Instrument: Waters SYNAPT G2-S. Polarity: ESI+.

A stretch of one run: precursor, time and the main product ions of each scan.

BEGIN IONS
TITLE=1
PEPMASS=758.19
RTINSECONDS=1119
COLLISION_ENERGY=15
73.05 5
147.06 26
149.04 5
207.03 22
208.03 5
209.03 7
221.07 7
221.08 28
265.01 6
266.99 5
281.04 100
282.04 22
283.04 14
324.98 5
326.95 16
326.96 4
327.96 4
330.81 4
341.01 38
342.01 18
355.06 14
356.06 11
357.05 7
400.16 5
415.02 17
416.02 8
417.02 4
429.07 31
430.07 6
430.08 6
431.07 4
503.09 20
504.08 10
505.08 8
552.89 5
758.18 27
END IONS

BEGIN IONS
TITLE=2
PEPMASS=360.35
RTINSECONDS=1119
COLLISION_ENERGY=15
80.67 3
89.00 10
91.05 34
91.51 6
91.98 4
136.74 3
142.57 3
167.14 4
208.24 5
212.74 4
228.65 8
236.95 8
244.10 7
268.29 41
268.62 2
268.69 5
269.30 3
270.30 3
273.23 4
279.13 8
284.54 3
319.53 5
333.05 13
346.63 7
360.27 2
360.35 100
360.36 13
360.58 4
END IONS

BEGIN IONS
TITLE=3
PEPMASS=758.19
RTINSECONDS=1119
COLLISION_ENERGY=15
73.05 8
147.06 15
148.06 3
207.03 15
221.08 22
225.03 3
248.98 4
266.99 6
281.04 100
282.04 26
283.04 16
299.05 3
306.15 3
324.97 5
326.95 13
328.96 7
329.96 3
341.01 23
342.01 14
343.00 8
355.06 9
356.05 3
357.06 3
359.01 3
369.11 3
415.02 14
416.02 9
417.01 3
429.07 17
430.08 6
431.07 5
460.93 3
503.08 14
505.09 5
758.17 8
758.19 34
END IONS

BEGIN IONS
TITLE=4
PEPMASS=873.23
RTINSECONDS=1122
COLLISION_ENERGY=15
54.49 62
64.23 80
112.49 59
135.99 60
148.58 61
176.21 59
191.39 54
199.41 59
229.14 76
330.72 66
331.96 78
336.04 95
340.03 81
349.74 64
366.54 78
386.65 55
393.04 99
397.46 52
405.31 68
419.53 74
422.95 54
443.33 65
446.04 63
465.29 72
500.06 56
510.13 100
524.61 63
546.32 53
634.66 53
696.96 86
715.78 75
726.10 57
731.66 59
772.23 73
837.95 67
858.81 60
END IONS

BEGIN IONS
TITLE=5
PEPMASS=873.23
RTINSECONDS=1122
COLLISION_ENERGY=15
89.02 53
91.27 49
177.05 55
271.90 40
285.03 79
309.83 61
311.54 44
317.18 55
326.60 49
340.03 46
341.03 45
365.53 78
391.03 61
391.05 53
392.04 46
394.03 40
419.54 45
420.54 71
433.71 52
447.03 96
448.03 51
472.53 46
490.01 71
519.23 42
537.68 46
542.89 61
629.41 55
638.71 62
654.57 100
662.56 73
677.41 54
681.91 39
741.07 80
770.23 40
801.33 39
862.12 45
END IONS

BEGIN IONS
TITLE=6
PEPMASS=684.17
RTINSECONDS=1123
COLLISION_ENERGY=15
70.63 5
73.05 10
147.06 18
150.04 5
207.03 34
209.02 6
221.08 37
222.08 13
223.07 6
250.06 6
266.99 31
267.99 11
281.04 28
282.04 7
289.06 6
295.09 7
305.12 8
310.94 9
324.98 20
341.01 100
342.01 29
343.00 11
355.06 34
356.05 10
356.06 6
357.05 15
397.01 5
400.97 14
401.97 7
429.07 74
430.07 25
431.07 12
474.99 6
475.99 5
676.04 6
684.17 53
END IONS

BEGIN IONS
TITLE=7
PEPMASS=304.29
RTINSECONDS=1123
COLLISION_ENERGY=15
58.07 14
73.08 9
91.06 7
92.06 15
94.84 9
99.26 8
99.62 10
100.75 10
102.27 11
129.07 6
130.65 7
153.99 8
156.96 9
165.64 10
167.11 5
173.85 6
178.96 13
196.88 14
204.43 26
212.23 33
212.23 58
219.01 8
231.24 6
237.77 9
241.18 6
242.53 9
254.99 10
268.60 10
274.65 8
276.89 7
285.94 16
294.87 7
304.29 100
END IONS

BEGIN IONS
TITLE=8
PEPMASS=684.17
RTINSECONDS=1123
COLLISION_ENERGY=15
73.05 17
74.05 4
147.06 22
149.04 10
207.03 24
208.03 7
221.08 47
222.08 10
223.08 9
239.09 4
266.99 37
267.99 13
281.04 23
282.04 4
324.97 23
326.98 4
329.24 7
337.35 5
341.01 100
342.01 47
343.00 18
343.01 8
344.00 5
355.06 42
356.06 18
357.05 8
357.49 6
402.97 5
429.07 67
430.07 12
430.08 16
431.06 14
432.07 6
436.09 5
459.29 4
684.17 27
END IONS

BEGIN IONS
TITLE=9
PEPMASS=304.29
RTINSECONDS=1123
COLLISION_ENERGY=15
51.95 28
65.94 10
91.05 12
92.06 20
98.33 15
114.13 18
136.11 28
156.53 19
174.00 11
194.97 37
195.07 53
201.42 11
201.98 20
212.23 100
212.30 11
213.24 50
219.00 18
225.02 14
237.02 17
238.93 15
250.63 23
269.00 10
283.92 14
296.19 23
304.29 29
304.29 53
END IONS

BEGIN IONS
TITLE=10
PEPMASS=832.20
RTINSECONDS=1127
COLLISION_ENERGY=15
73.05 6
147.06 6
148.06 4
207.02 4
221.08 29
221.27 4
222.08 8
223.07 4
266.99 20
281.04 54
282.03 4
282.04 14
283.04 6
295.10 5
309.48 3
326.96 4
341.00 12
342.01 5
342.02 3
344.01 3
355.06 100
356.05 7
356.06 11
357.05 6
357.06 4
401.97 3
402.97 3
415.02 8
429.06 3
429.07 5
503.09 3
505.08 4
578.10 3
811.92 5
832.18 3
832.20 33
END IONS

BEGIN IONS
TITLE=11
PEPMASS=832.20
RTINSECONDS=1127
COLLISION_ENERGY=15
73.05 9
147.06 8
149.04 7
172.55 5
207.02 4
208.03 8
209.02 7
221.08 59
223.07 4
223.08 5
227.20 5
266.99 14
267.00 9
267.99 6
281.04 57
283.04 6
326.95 26
341.00 35
342.01 4
355.06 100
356.05 5
356.05 18
357.05 9
357.06 11
358.05 9
358.06 7
367.46 5
415.02 12
416.02 26
416.03 9
417.01 6
429.07 8
434.84 5
490.04 4
832.20 16
832.21 28
END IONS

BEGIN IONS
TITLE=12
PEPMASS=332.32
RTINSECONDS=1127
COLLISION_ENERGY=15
67.98 2
73.72 3
81.24 2
91.05 20
93.63 2
96.05 2
101.47 3
102.38 2
121.37 2
138.95 3
139.44 2
142.44 2
155.08 1
166.08 2
169.07 2
171.62 2
182.20 2
192.31 2
203.32 2
225.59 2
227.99 2
232.99 2
240.26 48
241.26 9
255.19 1
275.33 2
287.62 2
291.09 2
311.22 4
313.12 2
314.11 2
329.52 3
329.74 2
329.87 2
330.17 1
332.32 100
END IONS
